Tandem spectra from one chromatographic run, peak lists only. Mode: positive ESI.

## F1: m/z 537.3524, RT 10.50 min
m/z	Height %
537.356	100
91.934	11
300.062	3
202.894	3
406.028	3
86.944	2
88.112	2
60.029	2

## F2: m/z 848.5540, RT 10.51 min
m/z	Height %
184.074	100
86.097	19
125.000	12
848.558	10
91.932	5

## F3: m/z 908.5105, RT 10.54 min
m/z	Height %
184.073	100
86.097	19
125.000	11
908.502	8

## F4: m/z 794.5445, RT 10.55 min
m/z	Height %
184.074	100
86.097	24
794.539	17
307.264	11
125.000	11
91.931	5
95.086	5
81.071	5

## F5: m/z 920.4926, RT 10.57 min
m/z	Height %
184.074	100
86.097	21
125.000	11
920.496	9
185.077	5

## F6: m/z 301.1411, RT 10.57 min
m/z	Height %
301.142	100
106.066	17
91.929	7
89.060	4
283.177	4
91.934	3
101.114	3
103.133	3
108.931	3
86.932	3

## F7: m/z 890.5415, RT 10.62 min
m/z	Height %
184.073	100
86.097	16
890.543	12
125.000	9

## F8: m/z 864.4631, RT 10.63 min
m/z	Height %
184.074	100
86.097	23
125.000	13
864.462	5
91.931	5
185.077	5

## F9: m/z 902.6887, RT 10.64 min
m/z	Height %
283.264	100
184.074	37
902.691	35
86.097	17
284.268	6
233.192	6

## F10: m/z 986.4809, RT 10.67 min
m/z	Height %
184.074	100
86.097	29
125.000	14
185.077	4

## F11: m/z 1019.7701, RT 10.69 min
m/z	Height %
521.382	100
184.074	24
522.385	17
355.284	12
86.097	11
91.934	6
377.264	5
127.112	4

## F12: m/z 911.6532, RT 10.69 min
m/z	Height %
184.074	100
86.097	24
413.265	20
521.383	20
91.931	18
125.000	9
185.076	8

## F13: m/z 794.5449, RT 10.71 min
m/z	Height %
184.074	100
86.097	24
794.543	22
125.000	10
91.931	5

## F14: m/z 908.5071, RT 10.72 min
m/z	Height %
184.074	100
86.097	19
908.514	15
91.933	8
125.000	8

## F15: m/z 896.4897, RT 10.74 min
m/z	Height %
184.074	100
86.097	19
125.000	12
896.492	11
185.077	6

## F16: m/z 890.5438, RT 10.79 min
m/z	Height %
184.074	100
86.097	22
125.000	13
890.540	13

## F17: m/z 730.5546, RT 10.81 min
m/z	Height %
184.074	100
86.097	20
730.553	17
331.264	12
125.000	10
91.934	8
91.055	5
57.071	5

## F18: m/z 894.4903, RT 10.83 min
m/z	Height %
184.074	100
86.097	18
894.493	12
125.000	10
91.929	4

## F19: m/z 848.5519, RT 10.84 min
m/z	Height %
184.074	100
86.097	22
848.554	11
125.000	11
91.933	5
146.982	4

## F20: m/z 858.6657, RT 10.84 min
m/z	Height %
283.263	100
184.074	41
91.933	25
858.665	21
86.097	15
233.190	10
284.266	10
413.265	4

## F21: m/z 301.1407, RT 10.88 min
m/z	Height %
301.141	100
106.066	5
91.931	5
102.092	1
142.852	1
160.001	1

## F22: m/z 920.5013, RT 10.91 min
m/z	Height %
184.074	100
86.097	17
125.000	11
920.504	6

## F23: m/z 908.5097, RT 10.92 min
m/z	Height %
184.074	100
86.097	22
125.000	11
908.509	11

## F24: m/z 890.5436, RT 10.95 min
m/z	Height %
184.074	100
86.097	23
125.000	12
91.932	9
890.545	7

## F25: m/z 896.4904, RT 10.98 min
m/z	Height %
184.074	100
86.097	21
125.000	13
896.494	9
185.077	6

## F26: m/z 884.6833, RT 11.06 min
m/z	Height %
309.279	100
184.073	39
884.683	30
91.930	14
86.097	11
197.073	8
826.553	4
310.282	4
217.159	4

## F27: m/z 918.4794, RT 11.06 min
m/z	Height %
184.074	100
86.097	33
918.469	30
146.982	24
625.483	14
125.000	5

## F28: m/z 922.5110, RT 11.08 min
m/z	Height %
184.074	100
86.097	22
125.000	10
922.504	8
185.077	7

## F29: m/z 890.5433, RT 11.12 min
m/z	Height %
184.073	100
86.097	21
890.543	13
125.000	10

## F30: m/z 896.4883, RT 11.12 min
m/z	Height %
184.074	100
86.097	20
896.493	13
125.000	10
185.077	5

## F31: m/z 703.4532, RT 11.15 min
m/z	Height %
184.074	100
703.452	26
185.077	18
86.097	11
125.000	10
91.932	5

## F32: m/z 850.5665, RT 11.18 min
m/z	Height %
184.074	100
86.097	23
125.000	12
170.129	9
185.077	7
111.092	7
146.982	6
91.934	5

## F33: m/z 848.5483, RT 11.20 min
m/z	Height %
184.074	100
86.097	23
125.000	11
91.932	10
848.553	8
146.982	5

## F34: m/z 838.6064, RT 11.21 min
m/z	Height %
184.074	100
86.097	15
780.552	11
125.000	9

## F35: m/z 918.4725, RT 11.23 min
m/z	Height %
184.074	100
86.097	47
146.982	23
625.480	17
125.000	14
626.486	9
91.934	7
91.928	7

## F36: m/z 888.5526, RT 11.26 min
m/z	Height %
184.074	100
86.097	24
91.931	13
125.000	9
888.547	4
146.982	4

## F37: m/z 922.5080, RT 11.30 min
m/z	Height %
184.074	100
86.097	20
125.000	13
185.077	6

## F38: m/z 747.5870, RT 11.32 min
m/z	Height %
59.061	100
184.074	73
91.930	14

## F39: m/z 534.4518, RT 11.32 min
m/z	Height %
88.113	100
91.932	14

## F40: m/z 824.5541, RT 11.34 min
m/z	Height %
184.073	100
86.097	22
125.000	10
824.558	8

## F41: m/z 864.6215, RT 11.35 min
m/z	Height %
184.074	100
86.097	19
806.570	13
125.000	8

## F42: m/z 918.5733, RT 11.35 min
m/z	Height %
184.074	100
86.097	21
146.982	12
125.000	9
625.479	5
918.580	5

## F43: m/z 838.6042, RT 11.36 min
m/z	Height %
184.073	100
86.097	17
780.554	14
125.000	9

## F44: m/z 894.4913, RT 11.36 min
m/z	Height %
184.074	100
86.097	21
894.494	14
125.000	12

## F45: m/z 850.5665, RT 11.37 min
m/z	Height %
184.073	100
86.097	21
125.000	11
850.562	8
146.981	7
185.077	5
91.933	5

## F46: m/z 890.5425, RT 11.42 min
m/z	Height %
184.073	100
86.097	23
125.001	13
890.543	9

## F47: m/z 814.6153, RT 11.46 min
m/z	Height %
184.074	100
283.263	25
86.097	16
756.555	11
125.000	7
91.931	6
185.077	4

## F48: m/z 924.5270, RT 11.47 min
m/z	Height %
184.074	100
86.097	17
125.000	7

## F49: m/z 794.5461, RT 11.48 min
m/z	Height %
184.074	100
86.097	26
794.551	21
91.931	17
125.000	12
185.077	4

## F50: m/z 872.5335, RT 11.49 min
m/z	Height %
184.074	100
86.097	27
91.931	15
125.000	14
872.539	13
146.982	10
185.077	5

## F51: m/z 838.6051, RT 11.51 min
m/z	Height %
184.074	100
86.097	17
780.555	13
125.000	9

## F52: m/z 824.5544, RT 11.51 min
m/z	Height %
184.074	100
86.097	20
824.561	10
125.000	7
91.933	6

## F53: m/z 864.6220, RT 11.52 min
m/z	Height %
184.074	100
86.097	21
806.565	14
125.000	11
91.933	7

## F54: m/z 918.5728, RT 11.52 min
m/z	Height %
184.073	100
86.097	21
125.000	11

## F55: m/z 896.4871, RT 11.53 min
m/z	Height %
184.073	100
86.097	19
896.494	12
125.000	11
185.077	5

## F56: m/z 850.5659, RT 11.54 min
m/z	Height %
184.073	100
86.097	24
125.000	11
850.561	6
185.076	6
91.929	5
146.982	5

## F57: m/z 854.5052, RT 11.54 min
m/z	Height %
184.073	100
86.097	25
125.000	12
91.930	9
185.077	8
854.497	7

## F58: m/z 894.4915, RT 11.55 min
m/z	Height %
184.073	100
86.097	22
894.492	13
125.000	13
91.932	4

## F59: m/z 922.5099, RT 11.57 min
m/z	Height %
184.073	100
86.097	29
125.000	11
185.077	5

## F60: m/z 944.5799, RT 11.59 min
m/z	Height %
184.074	100
86.097	23
125.000	11
91.929	7
91.935	5

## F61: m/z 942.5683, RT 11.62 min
m/z	Height %
184.073	100
86.097	37
146.982	20
125.000	13
685.534	12
91.931	4
805.551	4

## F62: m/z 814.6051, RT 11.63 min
m/z	Height %
184.074	100
86.097	15
756.555	14
125.000	9

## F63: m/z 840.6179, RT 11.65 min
m/z	Height %
184.074	100
86.097	17
309.279	12
782.568	11
125.000	8

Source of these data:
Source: Homo sapiens
MS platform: Q-Exactive
Preparation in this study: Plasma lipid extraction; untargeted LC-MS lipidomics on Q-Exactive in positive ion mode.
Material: plasma
Clinical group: early-stage lung cancer
Method: positive mode LC-MS, Q-Exactive
Project: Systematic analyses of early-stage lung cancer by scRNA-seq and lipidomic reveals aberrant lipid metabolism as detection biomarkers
